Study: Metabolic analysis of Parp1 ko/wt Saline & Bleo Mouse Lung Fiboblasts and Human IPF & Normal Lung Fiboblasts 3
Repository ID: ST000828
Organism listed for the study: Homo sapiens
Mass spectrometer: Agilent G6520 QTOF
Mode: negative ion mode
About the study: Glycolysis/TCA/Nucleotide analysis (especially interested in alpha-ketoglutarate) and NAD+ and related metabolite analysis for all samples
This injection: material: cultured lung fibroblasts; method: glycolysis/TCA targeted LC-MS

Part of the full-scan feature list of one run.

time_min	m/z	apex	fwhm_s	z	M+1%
9.93	299.004	8.7e2	13	-	-
9.93	1007.994	7.2e2	9	-	-
9.93	897.018	6.5e2	47	-	-
9.93	271.082	6.2e2	6	-	-
9.93	204.023	6.0e2	15	-	-
9.94	245.094	1.0e3	15	-	-
9.96	214.144	8.5e2	21	-	-
9.98	174.087	1.5e3	30	-	-
9.98	200.052	8.5e2	20	-	-
9.99	200.054	7.3e2	11	-	-
9.99	330.106	7.1e2	16	-	-
9.99	332.058	5.8e2	15	-	-
10.03	281.248	1.4e3	66	-	-
10.03	125.001	8.1e2	6	-	-
10.08	284.267	1.4e3	69	-	-
10.09	174.993	7.1e2	10	-	-
10.11	357.131	9.3e2	53	-	-
10.11	291.130	7.4e2	18	-	-
10.11	305.024	7.2e2	12	-	-
10.11	269.249	6.4e2	7	-	-
10.11	183.016	5.9e2	17	-	-
10.13	115.039	6.1e2	44	-	-
10.14	253.213	1.1e3	7	-	-
10.14	129.088	1.0e3	28	-	-
10.14	790.549	8.2e2	27	-	-
10.16	124.998	6.8e2	10	-	-
10.18	305.019	7.6e2	12	-	-
10.18	331.085	6.4e2	21	-	-
10.21	314.115	1.3e3	27	-	-
10.21	131.083	9.0e2	19	-	-
10.21	204.022	7.7e2	30	-	-
10.23	167.042	9.2e2	41	-	-
10.23	748.514	5.6e2	13	-	-
10.23	157.083	5.5e2	8	-	-
10.24	208.070	8.0e2	42	-	-
10.24	387.034	7.7e2	27	-	-
10.24	305.022	7.3e2	7	-	-
10.26	371.070	1.0e3	39	-	-
10.26	84.045	6.5e2	34	-	-
10.26	110.043	5.5e2	34	-	-
